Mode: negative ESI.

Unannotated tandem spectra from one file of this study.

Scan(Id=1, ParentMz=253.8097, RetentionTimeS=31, ms2=[(126.905, 100), (253.810, 12)])

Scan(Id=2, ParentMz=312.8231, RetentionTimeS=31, ms2=[(126.905, 100)])

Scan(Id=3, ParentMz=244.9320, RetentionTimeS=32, ms2=[(93.420, 10), (106.330, 10), (107.936, 10), (108.615, 12), (110.639, 11), (120.610, 13), (126.905, 100), (180.662, 13), (244.932, 19)])

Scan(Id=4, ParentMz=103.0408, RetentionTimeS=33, ms2=[(85.030, 3), (101.025, 3), (103.041, 100)])

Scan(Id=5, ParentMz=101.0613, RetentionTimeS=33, ms2=[(81.744, 6), (101.061, 100)])

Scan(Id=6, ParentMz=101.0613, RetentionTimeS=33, ms2=[(81.744, 6), (101.061, 100)])

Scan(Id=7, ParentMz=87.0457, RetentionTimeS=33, ms2=[(87.009, 100), (87.046, 94)])

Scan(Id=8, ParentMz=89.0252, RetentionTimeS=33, ms2=[(75.006, 1), (87.010, 1), (89.025, 100)])

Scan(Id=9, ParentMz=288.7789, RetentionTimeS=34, ms2=[(126.905, 100), (288.779, 44)])

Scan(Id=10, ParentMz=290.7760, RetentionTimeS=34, ms2=[(88.041, 8), (126.905, 100), (157.099, 8), (159.114, 23), (201.088, 8), (203.104, 6), (247.094, 7), (273.073, 25), (290.776, 43)])

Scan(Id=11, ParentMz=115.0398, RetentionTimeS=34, ms2=[(87.046, 3), (96.023, 2), (115.040, 100)])

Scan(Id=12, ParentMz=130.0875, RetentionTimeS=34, ms2=[(88.041, 10), (130.088, 100)])

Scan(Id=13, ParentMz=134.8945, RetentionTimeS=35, ms2=[(75.009, 3), (99.927, 2), (134.895, 100)])

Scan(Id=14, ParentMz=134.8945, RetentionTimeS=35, ms2=[(75.009, 3), (99.927, 2), (134.895, 100)])

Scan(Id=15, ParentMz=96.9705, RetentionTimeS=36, ms2=[(78.960, 100), (96.971, 17)])

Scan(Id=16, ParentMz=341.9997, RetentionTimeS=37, ms2=[(101.926, 5), (156.967, 7), (210.030, 5), (225.989, 18), (243.999, 8), (254.020, 32), (272.031, 6), (298.010, 100), (342.000, 82)])

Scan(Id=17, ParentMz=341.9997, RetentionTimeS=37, ms2=[(101.926, 5), (156.967, 7), (210.030, 5), (225.989, 18), (243.999, 8), (254.020, 32), (272.031, 6), (298.010, 100), (342.000, 82)])

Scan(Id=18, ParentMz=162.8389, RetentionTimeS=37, ms2=[(118.993, 3), (147.045, 43), (162.839, 100)])

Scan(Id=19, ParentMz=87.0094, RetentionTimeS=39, ms2=[(75.778, 20), (87.010, 100)])

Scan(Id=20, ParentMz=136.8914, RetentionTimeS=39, ms2=[(78.960, 1), (93.035, 1), (93.047, 3), (99.927, 2), (102.950, 1), (109.029, 1), (110.884, 1), (136.892, 100)])

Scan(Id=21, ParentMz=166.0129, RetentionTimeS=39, ms2=[(96.021, 13), (124.015, 100), (142.026, 6), (166.013, 7)])

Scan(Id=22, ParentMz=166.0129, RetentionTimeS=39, ms2=[(96.021, 13), (124.015, 100), (142.026, 6), (166.013, 7)])

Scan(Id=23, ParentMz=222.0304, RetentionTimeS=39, ms2=[(81.874, 7), (129.921, 6), (147.045, 100), (164.072, 89)])

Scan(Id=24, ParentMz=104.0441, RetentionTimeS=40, ms2=[(77.933, 3), (79.313, 3), (81.531, 3), (83.745, 4), (104.044, 100)])

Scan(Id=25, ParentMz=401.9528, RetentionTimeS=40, ms2=[(167.021, 16), (256.015, 12), (300.005, 45), (343.995, 100)])

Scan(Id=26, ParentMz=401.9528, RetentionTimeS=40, ms2=[(167.021, 16), (256.015, 12), (300.005, 45), (343.995, 100)])

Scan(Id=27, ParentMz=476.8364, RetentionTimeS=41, ms2=[(126.905, 100)])

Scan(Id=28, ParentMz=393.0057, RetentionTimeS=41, ms2=[(100.072, 20), (154.012, 22), (245.052, 100), (263.062, 34), (268.189, 19), (277.042, 89), (289.041, 28), (292.095, 16), (311.342, 16), (331.895, 19)])

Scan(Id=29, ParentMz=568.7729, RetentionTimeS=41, ms2=[(126.905, 100)])

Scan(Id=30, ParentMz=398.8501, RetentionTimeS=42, ms2=[(126.905, 100)])

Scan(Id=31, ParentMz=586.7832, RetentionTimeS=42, ms2=[(126.905, 100)])

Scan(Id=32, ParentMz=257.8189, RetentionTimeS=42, ms2=[(219.845, 55), (221.842, 100)])

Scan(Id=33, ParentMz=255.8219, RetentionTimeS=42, ms2=[(211.070, 16), (219.845, 100)])

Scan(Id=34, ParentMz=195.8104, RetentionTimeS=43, ms2=[(130.992, 4), (160.842, 84), (195.811, 100)])

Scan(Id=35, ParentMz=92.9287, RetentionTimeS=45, ms2=[(92.929, 100), (92.997, 1)])

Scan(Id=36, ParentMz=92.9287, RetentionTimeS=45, ms2=[(92.929, 100), (92.997, 1)])

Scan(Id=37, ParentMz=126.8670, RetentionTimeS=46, ms2=[(126.905, 100)])

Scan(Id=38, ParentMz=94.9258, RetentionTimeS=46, ms2=[(82.917, 1), (94.926, 100)])

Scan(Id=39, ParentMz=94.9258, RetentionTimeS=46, ms2=[(82.917, 1), (94.926, 100)])

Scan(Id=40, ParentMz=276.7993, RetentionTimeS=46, ms2=[(126.905, 49), (276.800, 100)])

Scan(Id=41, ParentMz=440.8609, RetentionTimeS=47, ms2=[(126.905, 100)])

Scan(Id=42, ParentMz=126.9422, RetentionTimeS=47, ms2=[(126.905, 100)])

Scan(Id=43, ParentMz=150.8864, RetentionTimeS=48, ms2=[(92.929, 100), (108.020, 92), (126.031, 9)])

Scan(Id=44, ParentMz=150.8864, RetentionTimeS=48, ms2=[(92.929, 100), (108.020, 92), (126.031, 9)])

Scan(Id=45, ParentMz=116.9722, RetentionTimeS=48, ms2=[(87.046, 100), (99.046, 6), (99.927, 48), (115.040, 15)])

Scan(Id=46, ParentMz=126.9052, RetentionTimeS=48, ms2=[(126.905, 100)])

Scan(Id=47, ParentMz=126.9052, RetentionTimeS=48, ms2=[(126.905, 100)])

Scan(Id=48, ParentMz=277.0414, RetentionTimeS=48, ms2=[(92.996, 2), (96.971, 4), (159.112, 2), (187.042, 3), (203.082, 4), (209.054, 2), (219.077, 3), (221.266, 2), (245.179, 2), (277.042, 100)])

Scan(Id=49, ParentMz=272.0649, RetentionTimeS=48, ms2=[(139.019, 100), (140.023, 31)])

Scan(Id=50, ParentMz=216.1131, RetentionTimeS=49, ms2=[(75.013, 5), (77.029, 9), (125.074, 31), (153.097, 9), (171.120, 18), (198.090, 4), (216.113, 100)])

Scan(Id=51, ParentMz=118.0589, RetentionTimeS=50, ms2=[(80.927, 2), (88.049, 11), (100.927, 9), (101.925, 2), (118.059, 100)])

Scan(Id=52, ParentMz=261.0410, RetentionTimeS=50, ms2=[(203.083, 100), (215.067, 6), (225.065, 7), (261.041, 36)])

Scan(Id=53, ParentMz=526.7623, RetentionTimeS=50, ms2=[(126.905, 100)])

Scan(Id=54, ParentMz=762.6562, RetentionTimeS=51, ms2=[(126.905, 51), (276.800, 100), (312.948, 18), (462.843, 10)])

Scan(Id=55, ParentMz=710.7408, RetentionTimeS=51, ms2=[(96.961, 22), (126.905, 100), (312.949, 17), (398.850, 33), (526.761, 14)])

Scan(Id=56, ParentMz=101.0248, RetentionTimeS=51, ms2=[(79.805, 8), (86.400, 7), (96.258, 9), (101.025, 100)])

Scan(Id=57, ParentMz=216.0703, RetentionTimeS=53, ms2=[(75.013, 15), (77.029, 27), (125.074, 100), (129.067, 5), (137.024, 8), (153.097, 37), (171.120, 45), (198.060, 6), (198.090, 12), (216.071, 40)])

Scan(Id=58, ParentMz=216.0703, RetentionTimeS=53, ms2=[(75.013, 15), (77.029, 27), (125.074, 100), (129.067, 5), (137.024, 8), (153.097, 37), (171.120, 45), (198.060, 6), (198.090, 12), (216.071, 40)])

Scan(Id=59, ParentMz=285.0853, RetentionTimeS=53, ms2=[(158.962, 11), (203.083, 100), (225.064, 64), (227.960, 39), (241.999, 80)])

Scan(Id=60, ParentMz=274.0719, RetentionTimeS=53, ms2=[(125.074, 100), (125.145, 24), (180.977, 22), (231.866, 26), (252.881, 26), (268.757, 21)])

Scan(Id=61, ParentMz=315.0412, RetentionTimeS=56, ms2=[(271.051, 7), (277.041, 3), (289.062, 2), (315.041, 100)])

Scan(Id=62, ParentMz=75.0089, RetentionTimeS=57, ms2=[(75.009, 100)])

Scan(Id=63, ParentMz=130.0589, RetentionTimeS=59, ms2=[(82.604, 2), (85.138, 2), (88.041, 2), (92.518, 2), (93.672, 2), (104.382, 2), (130.059, 100)])

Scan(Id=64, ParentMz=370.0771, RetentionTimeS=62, ms2=[(150.056, 18), (194.046, 100), (278.888, 4)])

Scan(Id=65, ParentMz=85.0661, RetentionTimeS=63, ms2=[(78.143, 21), (85.066, 100)])

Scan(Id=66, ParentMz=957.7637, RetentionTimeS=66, ms2=[(256.016, 13), (300.006, 44), (343.995, 100)])

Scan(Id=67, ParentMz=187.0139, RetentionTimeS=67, ms2=[(129.056, 100), (159.056, 4), (187.014, 11)])

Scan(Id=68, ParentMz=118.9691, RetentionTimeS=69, ms2=[(89.974, 100), (97.967, 99)])

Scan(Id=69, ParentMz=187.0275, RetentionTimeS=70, ms2=[(129.056, 100)])

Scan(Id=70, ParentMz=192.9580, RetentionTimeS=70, ms2=[(87.952, 8), (107.921, 9), (111.128, 9), (150.056, 15), (150.948, 49), (153.121, 10), (192.958, 100)])

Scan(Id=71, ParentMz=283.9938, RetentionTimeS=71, ms2=[(156.967, 12), (203.819, 9), (225.965, 50), (240.004, 100), (267.073, 9), (283.994, 59)])

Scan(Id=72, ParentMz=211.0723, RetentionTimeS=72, ms2=[(79.958, 78), (80.965, 100), (129.056, 73), (132.045, 32)])

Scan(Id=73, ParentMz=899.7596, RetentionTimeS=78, ms2=[(103.921, 7), (158.962, 11), (227.960, 38), (242.000, 81), (285.990, 100)])

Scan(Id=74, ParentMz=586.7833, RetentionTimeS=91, ms2=[(126.905, 100)])

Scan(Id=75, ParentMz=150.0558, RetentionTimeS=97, ms2=[(82.174, 6), (102.495, 5), (105.430, 6), (107.038, 100), (109.509, 6), (112.755, 7), (122.254, 6), (130.142, 6), (150.056, 49)])

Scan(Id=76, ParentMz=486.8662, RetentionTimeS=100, ms2=[(126.905, 100), (187.051, 4), (272.953, 22), (273.961, 4), (314.965, 5), (400.866, 58)])

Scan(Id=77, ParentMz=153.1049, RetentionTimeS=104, ms2=[(85.803, 4), (89.615, 5), (105.204, 5), (124.104, 5), (135.063, 100), (141.308, 5), (153.105, 35)])

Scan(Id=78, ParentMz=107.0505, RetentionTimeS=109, ms2=[(77.465, 2), (90.838, 2), (94.295, 2), (107.051, 100)])

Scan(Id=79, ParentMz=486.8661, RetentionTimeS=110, ms2=[(126.905, 100), (187.051, 7), (272.953, 20), (273.961, 5), (314.964, 4), (400.866, 67)])

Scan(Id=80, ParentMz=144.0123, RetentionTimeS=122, ms2=[(80.890, 3), (95.098, 3), (113.114, 3), (133.823, 3), (144.012, 100)])

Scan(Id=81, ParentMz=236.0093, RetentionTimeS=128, ms2=[(134.061, 5), (178.051, 100)])

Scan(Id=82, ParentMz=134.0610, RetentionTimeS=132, ms2=[(113.984, 8), (134.061, 100)])

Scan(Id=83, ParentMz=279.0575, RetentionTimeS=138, ms2=[(82.995, 5), (195.074, 5), (197.054, 100)])

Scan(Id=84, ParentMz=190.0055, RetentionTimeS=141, ms2=[(81.954, 10), (91.860, 2), (101.090, 2), (107.050, 3), (108.054, 38), (111.009, 2), (112.972, 2), (113.114, 2), (190.006, 100)])

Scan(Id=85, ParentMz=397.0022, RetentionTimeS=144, ms2=[(187.007, 100), (254.906, 32), (315.041, 5)])

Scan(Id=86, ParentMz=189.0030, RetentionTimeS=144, ms2=[(81.954, 17), (107.051, 100), (108.054, 5), (109.029, 4), (189.003, 5)])

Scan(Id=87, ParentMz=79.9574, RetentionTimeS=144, ms2=[(79.958, 100)])

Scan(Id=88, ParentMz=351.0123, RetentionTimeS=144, ms2=[(98.076, 4), (104.928, 4), (171.847, 4), (187.007, 100), (263.035, 5), (293.713, 5), (300.802, 5), (307.025, 4), (322.261, 5), (331.914, 5)])

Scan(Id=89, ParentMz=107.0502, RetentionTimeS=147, ms2=[(103.027, 1), (107.050, 100)])

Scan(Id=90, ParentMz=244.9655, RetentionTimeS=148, ms2=[(187.007, 100)])

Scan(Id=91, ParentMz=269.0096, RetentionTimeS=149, ms2=[(107.050, 8), (187.007, 100)])

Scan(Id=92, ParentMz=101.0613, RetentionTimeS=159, ms2=[(99.927, 48), (100.934, 100), (101.025, 66), (101.061, 75)])

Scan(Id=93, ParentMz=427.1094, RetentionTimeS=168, ms2=[(96.901, 6), (106.006, 6), (145.062, 50), (155.844, 7), (256.153, 7), (263.103, 100), (285.988, 15), (344.997, 13), (366.809, 7)])

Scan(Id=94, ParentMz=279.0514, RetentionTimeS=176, ms2=[(102.002, 5), (122.899, 6), (137.070, 6), (152.056, 22), (154.107, 5), (197.049, 74), (197.056, 10), (216.955, 6), (217.134, 6), (219.031, 100)])

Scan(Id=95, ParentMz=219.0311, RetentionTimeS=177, ms2=[(137.024, 6), (150.040, 4), (151.049, 7), (158.951, 28), (172.022, 4), (176.996, 4), (183.038, 6), (192.049, 8), (201.020, 32), (219.031, 100)])

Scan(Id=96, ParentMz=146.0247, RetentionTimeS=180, ms2=[(118.030, 58), (146.025, 100)])

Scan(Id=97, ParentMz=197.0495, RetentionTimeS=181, ms2=[(93.035, 18), (152.056, 100), (197.049, 51)])

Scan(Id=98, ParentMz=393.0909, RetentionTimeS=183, ms2=[(103.020, 8), (259.872, 9), (270.062, 20), (303.105, 36), (315.055, 52), (328.284, 9), (348.098, 15), (384.401, 9), (393.091, 100)])

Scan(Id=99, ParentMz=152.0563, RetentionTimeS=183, ms2=[(93.035, 32), (152.056, 100)])

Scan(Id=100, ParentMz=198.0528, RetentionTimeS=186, ms2=[(93.035, 19), (94.039, 100), (153.060, 41)])

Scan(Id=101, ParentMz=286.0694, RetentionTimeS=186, ms2=[(103.921, 6), (142.967, 4), (158.962, 17), (167.963, 8), (169.978, 5), (204.066, 22), (226.048, 6), (227.960, 55), (241.999, 100), (259.949, 5)])

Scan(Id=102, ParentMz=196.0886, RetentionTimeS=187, ms2=[(93.035, 18), (152.057, 100)])

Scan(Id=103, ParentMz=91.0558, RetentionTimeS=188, ms2=[(75.203, 100), (75.275, 82), (75.653, 85), (76.780, 84), (77.122, 88), (82.078, 87), (82.167, 87), (84.336, 85)])

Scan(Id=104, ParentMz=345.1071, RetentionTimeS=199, ms2=[(145.062, 63), (158.963, 13), (187.007, 40), (227.984, 12), (228.987, 5), (256.016, 20), (257.019, 33), (263.104, 38), (300.005, 33), (301.009, 100)])

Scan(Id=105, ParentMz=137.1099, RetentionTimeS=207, ms2=[(93.035, 100), (94.981, 17), (129.057, 4), (137.110, 31)])

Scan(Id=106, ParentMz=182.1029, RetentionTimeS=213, ms2=[(137.110, 30), (138.113, 100), (182.103, 11)])

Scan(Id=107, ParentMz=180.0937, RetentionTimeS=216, ms2=[(136.104, 65), (137.110, 100), (165.037, 24)])

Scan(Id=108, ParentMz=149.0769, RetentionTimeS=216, ms2=[(77.990, 1), (87.980, 2), (120.871, 1), (122.055, 1), (144.188, 1), (149.077, 100)])

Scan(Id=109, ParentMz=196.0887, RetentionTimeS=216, ms2=[(93.036, 100), (152.057, 36), (152.099, 9)])

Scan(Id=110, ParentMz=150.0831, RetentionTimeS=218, ms2=[(122.088, 1), (150.083, 100)])

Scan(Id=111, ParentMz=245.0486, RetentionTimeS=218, ms2=[(86.884, 4), (96.059, 4), (165.091, 15), (218.957, 4), (245.049, 100)])

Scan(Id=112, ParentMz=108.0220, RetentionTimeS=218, ms2=[(76.379, 8), (90.564, 8), (92.791, 8), (99.554, 9), (108.022, 100)])

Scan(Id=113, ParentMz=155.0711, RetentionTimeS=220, ms2=[(94.981, 39), (95.053, 9), (114.143, 8), (119.091, 8), (155.071, 100)])

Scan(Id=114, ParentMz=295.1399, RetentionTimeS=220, ms2=[(97.043, 6), (101.025, 6), (105.056, 6), (134.847, 6), (150.076, 6), (173.110, 6), (206.053, 6), (237.966, 6), (251.016, 13), (295.140, 100)])

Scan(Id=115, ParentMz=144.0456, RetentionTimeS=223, ms2=[(144.046, 100)])

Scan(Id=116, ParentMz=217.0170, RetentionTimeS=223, ms2=[(137.061, 7), (156.955, 6), (174.992, 100)])

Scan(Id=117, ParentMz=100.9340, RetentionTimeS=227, ms2=[(93.719, 1), (100.934, 100)])

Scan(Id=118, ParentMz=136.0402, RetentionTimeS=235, ms2=[(93.035, 70), (94.981, 12), (136.040, 100)])
